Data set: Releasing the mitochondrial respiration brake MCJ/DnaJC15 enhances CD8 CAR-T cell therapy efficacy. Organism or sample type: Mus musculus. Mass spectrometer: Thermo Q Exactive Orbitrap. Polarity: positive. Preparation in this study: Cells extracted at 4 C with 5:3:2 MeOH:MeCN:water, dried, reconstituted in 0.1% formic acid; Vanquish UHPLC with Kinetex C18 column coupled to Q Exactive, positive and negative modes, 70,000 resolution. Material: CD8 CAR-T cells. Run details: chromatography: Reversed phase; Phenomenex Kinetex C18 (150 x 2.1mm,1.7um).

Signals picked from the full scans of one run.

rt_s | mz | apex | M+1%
54 | 278.572 | 1.4e5 | -
54 | 189.123 | 1.2e5 | -
54 | 326.057 | 1.1e5 | -
54 | 175.108 | 1.1e5 | -
54 | 233.059 | 8.9e4 | -
54 | 271.152 | 7.6e4 | -
54 | 348.070 | 7.6e4 | -
54 | 310.176 | 6.4e4 | -
54 | 187.108 | 6.1e4 | -
54 | 245.150 | 5.9e4 | -
54 | 342.131 | 5.6e4 | -
54 | 173.080 | 5.2e4 | -
54 | 183.988 | 4.5e4 | -
54 | 215.016 | 4.5e4 | -
54 | 166.086 | 4.3e4 | -
54 | 176.030 | 9.7e5 | -
54 | 174.034 | 8.5e5 | -
54 | 202.029 | 8.1e5 | -
54 | 229.155 | 7.7e5 | -
54 | 139.050 | 7.4e5 | -
54 | 153.041 | 7.1e5 | -
54 | 131.053 | 6.7e5 | -
54 | 206.048 | 5.3e5 | -
54 | 137.046 | 4.5e5 | -
54 | 134.534 | 4.3e5 | -
54 | 263.110 | 4.2e5 | -
54 | 330.095 | 4.0e5 | -
54 | 129.052 | 3.9e5 | -
54 | 118.123 | 3.9e5 | -
54 | 262.050 | 3.0e5 | -
54 | 621.993 | 2.9e5 | -
54 | 161.002 | 2.5e5 | -
54 | 179.013 | 2.3e5 | -
54 | 207.008 | 2.3e5 | -
54 | 140.987 | 2.3e5 | -
54 | 356.111 | 2.2e5 | -
54 | 218.024 | 2.1e5 | -
54 | 166.053 | 2.0e5 | -
54 | 171.149 | 2.0e5 | -
54 | 361.222 | 1.9e5 | -
54 | 230.982 | 1.9e5 | -
54 | 74.096 | 1.8e5 | -
54 | 156.024 | 1.8e5 | -
54 | 162.076 | 1.5e5 | -
54 | 255.029 | 1.5e5 | -
54 | 137.988 | 1.5e5 | -
54 | 125.529 | 1.4e5 | -
54 | 124.059 | 1.4e5 | -
54 | 143.082 | 1.2e5 | -
54 | 241.155 | 1.2e5 | -
54 | 111.531 | 1.0e5 | -
54 | 247.129 | 1.0e5 | -
54 | 148.043 | 9.0e4 | -
54 | 128.951 | 8.3e4 | -
54 | 184.018 | 8.3e4 | -
54 | 128.071 | 7.9e4 | -
54 | 214.002 | 7.8e4 | -
54 | 224.996 | 7.6e4 | -
54 | 151.018 | 7.6e4 | -
54 | 100.023 | 7.5e4 | -
54 | 233.150 | 7.5e4 | -
54 | 232.013 | 7.1e4 | -
54 | 113.035 | 6.9e4 | -
54 | 260.161 | 6.4e4 | -
54 | 297.242 | 5.7e4 | -
54 | 398.158 | 5.1e4 | -
54 | 299.258 | 4.8e4 | -
54 | 134.045 | 4.8e4 | -
54 | 126.545 | 4.6e4 | -
54 | 160.097 | 4.6e4 | -
54 | 96.961 | 4.3e4 | -
54 | 88.039 | 4.1e4 | -
54 | 195.123 | 4.1e4 | -
54 | 181.122 | 3.7e4 | -
54 | 186.993 | 3.6e4 | -
55 | 84.045 | 5.4e5 | -
55 | 133.515 | 3.8e5 | -
55 | 136.076 | 3.3e5 | -
55 | 229.975 | 2.9e5 | -
55 | 356.147 | 2.0e5 | -
55 | 319.072 | 2.0e5 | -
55 | 236.035 | 2.0e5 | -
55 | 147.044 | 1.7e5 | -
55 | 246.019 | 1.6e5 | -
55 | 271.001 | 1.6e5 | -
55 | 190.029 | 1.5e5 | -
55 | 260.972 | 1.5e5 | -
55 | 246.977 | 1.3e5 | -
55 | 123.044 | 1.2e5 | -
55 | 146.042 | 1.2e5 | -
55 | 233.051 | 1.1e5 | -
55 | 208.040 | 1.1e5 | -
55 | 114.055 | 8.4e4 | -
55 | 274.972 | 7.4e4 | -
55 | 132.066 | 6.8e4 | -
55 | 119.049 | 6.5e4 | -
55 | 238.030 | 4.8e4 | -
55 | 162.034 | 3.6e4 | -
55 | 198.087 | 4.9e5 | 9
55 | 231.056 | 1.4e5 | -
55 | 154.028 | 6.1e4 | -
55 | 110.522 | 8.9e4 | -
55 | 88.023 | 6.3e4 | -
56 | 306.166 | 9.0e4 | -
56 | 223.064 | 7.2e4 | -
56 | 99.512 | 9.4e5 | -
56 | 79.018 | 6.2e5 | -
56 | 172.018 | 4.5e5 | -
56 | 330.060 | 3.0e5 | 12
56 | 172.977 | 2.0e5 | -
56 | 144.024 | 6.1e4 | -
56 | 84.960 | 4.2e4 | -
56 | 200.972 | 1.9e5 | -
56 | 71.029 | 6.7e4 | -
56 | 189.073 | 4.6e4 | -
56 | 149.940 | 3.7e4 | -
56 | 164.030 | 3.6e4 | -
56 | 146.019 | 3.6e4 | -
56 | 111.020 | 7.4e5 | -
56 | 172.956 | 3.4e5 | -
56 | 366.133 | 8.2e4 | -
56 | 189.123 | 4.0e4 | -
57 | 154.990 | 3.6e5 | -
57 | 269.138 | 5.6e4 | -
57 | 161.050 | 4.1e4 | -
57 | 91.028 | 1.8e5 | -
57 | 247.197 | 1.1e5 | -
57 | 110.522 | 1.1e5 | -
57 | 238.928 | 4.1e4 | -
57 | 247.129 | 4.1e4 | -
57 | 209.974 | 3.9e4 | -
57 | 297.057 | 1.7e5 | -
57 | 336.960 | 3.7e4 | -
57 | 284.099 | 8.4e4 | -
57 | 233.150 | 4.8e4 | -
57 | 307.511 | 4.5e4 | -
57 | 344.982 | 4.1e4 | -
57 | 252.109 | 4.0e4 | -
58 | 182.985 | 9.5e5 | -
58 | 275.489 | 4.8e4 | -
58 | 157.999 | 4.6e4 | -
58 | 193.989 | 3.9e4 | -
58 | 186.956 | 9.0e5 | 4
58 | 137.046 | 9.9e4 | -
58 | 269.088 | 8.8e4 | -
58 | 69.070 | 5.7e4 | -
58 | 177.958 | 4.2e4 | -
58 | 534.328 | 4.1e4 | -
59 | 207.985 | 3.8e5 | -
59 | 194.118 | 6.3e4 | -
59 | 336.456 | 5.0e4 | -
59 | 291.070 | 4.0e4 | -
59 | 153.127 | 3.8e4 | -
59 | 180.990 | 7.6e4 | -
59 | 135.081 | 5.6e4 | -
59 | 112.520 | 3.7e4 | -
59 | 110.522 | 1.3e5 | -
60 | 172.058 | 1.2e5 | -
60 | 107.020 | 4.1e4 | -
60 | 204.089 | 3.6e4 | -
60 | 181.009 | 8.2e4 | -
60 | 256.990 | 4.0e4 | -
60 | 188.997 | 3.9e4 | -
60 | 165.063 | 3.7e4 | -
60 | 275.832 | 1.4e5 | 44
60 | 207.008 | 9.5e4 | -
60 | 213.980 | 7.4e4 | -
60 | 230.024 | 6.6e4 | -
60 | 248.035 | 6.5e4 | -
60 | 198.007 | 5.3e4 | -
60 | 204.025 | 3.8e4 | -
60 | 111.020 | 7.3e5 | -
61 | 102.034 | 9.4e5 | -
61 | 202.078 | 8.6e5 | -
61 | 73.028 | 2.1e5 | -
62 | 120.024 | 4.3e5 | -
62 | 99.013 | 8.2e4 | -
62 | 140.962 | 3.6e4 | -
62 | 370.126 | 1.0e5 | -
62 | 111.969 | 6.1e4 | -
62 | 323.069 | 5.6e4 | -
62 | 159.962 | 6.5e4 | -
62 | 203.139 | 5.0e4 | -
62 | 204.089 | 3.6e4 | -
62 | 99.512 | 9.4e5 | -
62 | 104.542 | 4.9e4 | -
63 | 99.014 | 2.6e5 | -
63 | 499.288 | 1.1e5 | 56
63 | 357.473 | 4.9e4 | -
63 | 158.096 | 3.8e4 | -
63 | 333.194 | 8.1e5 | 55
63 | 229.155 | 1.4e5 | -
63 | 343.476 | 6.6e4 | -
63 | 225.085 | 4.3e4 | -
63 | 261.145 | 3.6e4 | -
63 | 233.150 | 5.4e4 | -
63 | 157.999 | 3.7e4 | -
63 | 218.139 | 4.7e5 | 12
63 | 90.507 | 4.5e5 | -
64 | 158.006 | 9.0e4 | -
